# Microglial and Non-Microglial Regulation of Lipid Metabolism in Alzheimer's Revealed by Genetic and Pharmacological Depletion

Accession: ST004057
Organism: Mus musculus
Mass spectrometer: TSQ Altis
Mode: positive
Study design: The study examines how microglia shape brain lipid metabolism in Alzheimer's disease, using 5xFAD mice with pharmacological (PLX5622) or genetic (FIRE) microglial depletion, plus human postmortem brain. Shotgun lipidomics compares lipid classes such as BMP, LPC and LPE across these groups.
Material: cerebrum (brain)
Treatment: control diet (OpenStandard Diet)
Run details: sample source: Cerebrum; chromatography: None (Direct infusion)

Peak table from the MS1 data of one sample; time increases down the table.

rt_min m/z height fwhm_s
5.22 609.3 1.9e5 13
5.22 626.3 1.7e5 16
5.24 898.2 2.5e5 3
5.24 981.4 2.5e5 277
5.24 630.4 2.0e5 8
5.25 613.1 2.1e5 5
5.26 625.3 2.5e5 277
5.26 634.0 2.4e5 7
5.26 895.1 2.1e5 7
5.28 862.1 2.5e5 17
5.28 987.1 2.5e5 18
5.28 951.5 2.4e5 22
5.28 996.0 2.4e5 294
5.28 993.7 2.1e5 18
5.29 941.3 2.5e5 15
5.29 642.8 2.5e5 17
5.29 999.1 2.3e5 5
5.30 719.4 2.5e5 6
5.30 978.8 2.4e5 262
5.30 666.1 2.3e5 20
5.30 660.2 2.2e5 42
5.30 652.9 2.1e5 10
5.30 618.5 2.0e5 10
5.32 961.1 2.5e5 18
5.32 922.4 2.4e5 8
5.32 637.6 2.4e5 23
5.33 966.0 2.5e5 9
5.33 846.1 2.5e5 9
5.33 967.9 2.4e5 24
5.33 683.8 2.2e5 7
5.33 612.1 1.8e5 6
5.33 607.6 1.8e5 18
5.34 977.1 2.4e5 263
5.34 980.7 2.4e5 273
5.34 608.9 2.2e5 10
5.34 605.9 1.9e5 6
5.34 885.0 1.8e5 9
5.36 627.2 2.2e5 271
5.36 609.7 1.6e5 8
5.37 928.5 2.5e5 6
